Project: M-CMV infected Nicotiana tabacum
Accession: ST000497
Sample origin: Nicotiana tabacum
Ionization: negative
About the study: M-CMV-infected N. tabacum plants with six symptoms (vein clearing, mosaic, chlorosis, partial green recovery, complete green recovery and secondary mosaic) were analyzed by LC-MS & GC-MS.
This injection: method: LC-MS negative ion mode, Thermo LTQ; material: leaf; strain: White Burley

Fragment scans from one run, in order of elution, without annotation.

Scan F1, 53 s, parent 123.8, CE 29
61.7	100%
79.2	29%
79.9	48%
104.8	1%
123.9	11%

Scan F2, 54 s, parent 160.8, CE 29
88.8	1%
96.9	1%
100.9	1%
112.7	1%
116.8	100%
129.7	1%
130.8	4%
142.9	1%
160.8	2%

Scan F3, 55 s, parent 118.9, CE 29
57.8	2%
58.9	1%
71.7	4%
73.8	15%
74.7	48%
85.9	2%
86.9	2%
87.9	2%
88.9	3%
97.9	1%
99.7	6%
100.9	39%
118.9	100%

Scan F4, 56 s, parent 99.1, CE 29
54.6	100%
70.9	5%

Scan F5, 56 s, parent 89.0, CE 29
87.9	15%
88.8	100%

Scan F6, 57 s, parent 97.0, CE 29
52.7	3%
96.6	100%

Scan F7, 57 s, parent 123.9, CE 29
61.7	100%
79.6	69%
91.8	1%
103.9	1%
104.9	4%
105.9	1%
123.8	13%

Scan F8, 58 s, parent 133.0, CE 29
87.9	1%
88.7	2%
104.9	1%
114.8	27%
115.7	2%
132.9	100%

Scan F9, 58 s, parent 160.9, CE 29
58.8	1%
72.9	1%
88.9	3%
96.8	2%
100.9	3%
112.9	2%
116.8	100%
118.0	1%
129.8	1%
130.9	8%
132.7	3%
142.9	2%
160.8	3%

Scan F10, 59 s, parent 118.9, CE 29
71.7	3%
72.7	1%
73.8	6%
74.7	57%
75.9	1%
76.9	5%
88.8	4%
89.7	6%
99.9	3%
100.8	37%
118.9	100%

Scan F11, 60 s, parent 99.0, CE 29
52.9	1%
54.7	5%
70.9	1%
98.7	100%

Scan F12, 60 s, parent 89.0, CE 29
87.8	11%
88.8	100%

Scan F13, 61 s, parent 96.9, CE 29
52.8	3%
79.0	1%
96.7	100%

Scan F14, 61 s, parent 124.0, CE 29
61.7	100%
78.1	1%
79.7	71%
91.8	1%
104.0	3%
104.9	6%
105.8	1%
123.9	13%

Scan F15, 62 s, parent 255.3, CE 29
121.5	8%
122.2	10%
123.0	5%
162.5	5%
181.3	3%
182.9	9%
185.1	4%
192.2	6%
193.2	5%
210.9	11%
211.9	3%
222.0	4%
227.0	3%
228.6	3%
236.0	64%
237.0	64%
238.0	15%
255.1	100%

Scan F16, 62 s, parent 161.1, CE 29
58.9	1%
72.8	1%
82.8	1%
84.9	3%
86.8	1%
88.9	6%
96.8	4%
100.9	5%
112.8	4%
116.8	100%
130.1	1%
130.8	14%
132.8	5%
142.8	3%
161.0	3%

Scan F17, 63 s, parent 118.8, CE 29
57.8	4%
58.8	2%
59.8	2%
70.9	2%
71.5	2%
72.6	6%
73.7	7%
74.7	72%
76.8	3%
87.0	1%
88.7	4%
90.0	5%
98.1	1%
100.8	32%
102.7	3%
118.7	100%

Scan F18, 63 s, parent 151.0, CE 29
99.8	6%
122.0	1%
132.9	1%
150.9	100%

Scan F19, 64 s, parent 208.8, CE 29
190.9	100%
208.8	90%

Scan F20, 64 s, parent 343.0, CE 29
173.0	1%
190.8	2%
325.1	72%
343.0	100%

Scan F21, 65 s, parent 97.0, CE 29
52.8	3%
64.0	1%
96.7	100%

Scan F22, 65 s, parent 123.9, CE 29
61.7	100%
77.9	1%
79.6	78%
91.7	2%
92.9	1%
103.7	3%
104.8	6%
105.8	1%
123.9	16%

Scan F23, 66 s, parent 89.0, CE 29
70.9	1%
75.0	1%
88.7	100%

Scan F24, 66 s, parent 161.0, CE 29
58.6	1%
72.7	1%
84.8	2%
88.8	3%
96.8	3%
98.9	2%
100.9	5%
112.9	3%
115.0	2%
116.8	100%
129.9	1%
130.8	10%
132.8	4%
143.0	2%
161.0	4%

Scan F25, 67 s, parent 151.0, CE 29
80.9	1%
88.9	3%
99.9	25%
101.0	1%
102.1	1%
107.8	1%
112.9	1%
118.2	1%
118.9	3%
121.8	6%
122.9	1%
130.6	1%
132.7	10%
133.9	1%
135.8	1%
150.9	100%

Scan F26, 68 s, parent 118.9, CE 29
58.0	2%
58.6	2%
60.5	1%
73.8	11%
74.7	26%
88.7	3%
89.6	2%
90.9	2%
100.2	4%
100.9	21%
118.7	100%

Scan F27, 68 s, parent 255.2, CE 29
89.5	2%
96.7	37%
122.8	4%
138.7	3%
152.9	2%
173.0	3%
177.1	6%
178.1	5%
182.6	3%
194.0	3%
211.0	25%
223.5	2%
227.1	3%
234.1	3%
236.0	100%
237.2	22%
238.3	3%
255.2	50%

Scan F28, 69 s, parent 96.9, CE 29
52.7	3%
96.7	100%

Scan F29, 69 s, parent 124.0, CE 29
59.8	1%
61.7	100%
79.5	72%
91.7	2%
93.0	1%
96.9	1%
103.7	2%
104.9	5%
105.7	1%
123.9	25%

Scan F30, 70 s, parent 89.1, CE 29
70.9	1%
77.0	1%
88.8	100%

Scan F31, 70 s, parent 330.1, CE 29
126.8	2%
137.9	1%
152.0	2%
156.9	3%
158.7	5%
166.1	1%
167.9	2%
196.0	1%
198.1	3%
210.0	2%
226.0	9%
241.9	4%
256.0	1%
270.0	100%
271.1	11%
285.9	1%

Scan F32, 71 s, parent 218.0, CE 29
120.7	100%

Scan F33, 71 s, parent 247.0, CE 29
161.0	35%
202.9	100%
228.0	2%

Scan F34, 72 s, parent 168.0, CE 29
80.8	1%
108.8	1%
117.0	1%
118.1	1%
123.9	100%
134.9	1%
139.0	1%
147.9	76%
149.1	2%

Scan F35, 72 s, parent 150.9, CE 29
88.9	1%
99.9	4%
106.9	4%
121.8	3%
132.9	100%
133.9	6%
150.9	50%

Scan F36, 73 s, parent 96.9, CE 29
52.7	3%
96.7	100%

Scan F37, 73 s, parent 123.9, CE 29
59.8	2%
61.8	100%
79.2	26%
79.8	65%
91.8	2%
103.9	4%
104.9	8%
105.8	1%
123.9	22%

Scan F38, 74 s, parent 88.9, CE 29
87.8	9%
88.7	100%

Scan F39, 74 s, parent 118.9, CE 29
57.5	4%
58.8	10%
72.6	1%
73.6	8%
74.7	33%
86.9	2%
90.0	5%
99.7	5%
100.8	29%
118.9	100%

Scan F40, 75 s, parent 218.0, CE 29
120.8	100%

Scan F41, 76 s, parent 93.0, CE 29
59.0	1%
60.9	1%
92.8	100%

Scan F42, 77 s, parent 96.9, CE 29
52.7	3%
76.0	1%
96.7	100%

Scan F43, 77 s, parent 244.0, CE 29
79.8	3%
80.7	4%
95.8	53%
117.9	75%
118.9	9%
161.9	7%
163.9	68%
165.0	10%
181.9	5%
198.0	15%
198.9	3%
200.1	2%
225.9	100%
227.1	13%

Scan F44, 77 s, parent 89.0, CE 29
87.9	10%
88.9	100%

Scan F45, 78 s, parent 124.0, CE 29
61.8	100%
79.2	24%
79.9	52%
91.7	2%
103.9	2%
104.8	7%
105.9	2%
123.8	14%

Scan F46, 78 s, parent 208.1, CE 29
147.0	8%
161.9	1%
189.9	100%
191.0	9%

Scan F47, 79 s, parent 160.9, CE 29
58.7	1%
72.7	2%
82.9	1%
84.8	2%
88.9	3%
96.8	5%
98.8	3%
101.0	5%
113.0	1%
114.9	1%
116.7	100%
129.9	2%
130.9	9%
132.9	6%
143.0	3%
161.1	5%

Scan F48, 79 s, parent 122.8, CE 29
59.7	3%
90.9	1%
92.9	2%
93.9	4%
101.9	4%
103.7	11%
104.8	7%
123.0	100%

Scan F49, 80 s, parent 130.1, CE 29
84.7	1%
110.9	1%
130.0	100%

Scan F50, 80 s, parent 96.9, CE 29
52.6	3%
96.7	100%

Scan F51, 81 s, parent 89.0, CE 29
74.9	1%
88.7	100%

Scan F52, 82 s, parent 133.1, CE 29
131.9	1%
132.9	100%

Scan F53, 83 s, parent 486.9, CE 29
199.9	4%
243.1	100%

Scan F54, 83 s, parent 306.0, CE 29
131.7	5%
133.1	100%
133.8	13%
150.1	7%
153.0	3%
189.0	3%
190.0	31%
191.1	7%
198.1	5%
245.1	5%
261.0	10%
262.3	5%
263.1	5%
277.3	4%
280.9	5%
287.1	41%
288.2	95%
306.2	63%

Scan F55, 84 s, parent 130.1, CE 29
129.1	4%
129.9	100%

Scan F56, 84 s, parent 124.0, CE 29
61.6	100%
79.1	15%
79.8	70%
91.9	2%
92.8	1%
103.8	2%
104.9	6%
105.7	1%
123.8	22%

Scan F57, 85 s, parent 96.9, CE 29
52.7	3%
96.9	100%

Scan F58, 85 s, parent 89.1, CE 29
58.9	1%
88.9	100%

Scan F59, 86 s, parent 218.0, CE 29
87.9	100%
146.0	8%
173.0	1%

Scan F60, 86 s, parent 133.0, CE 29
132.9	100%
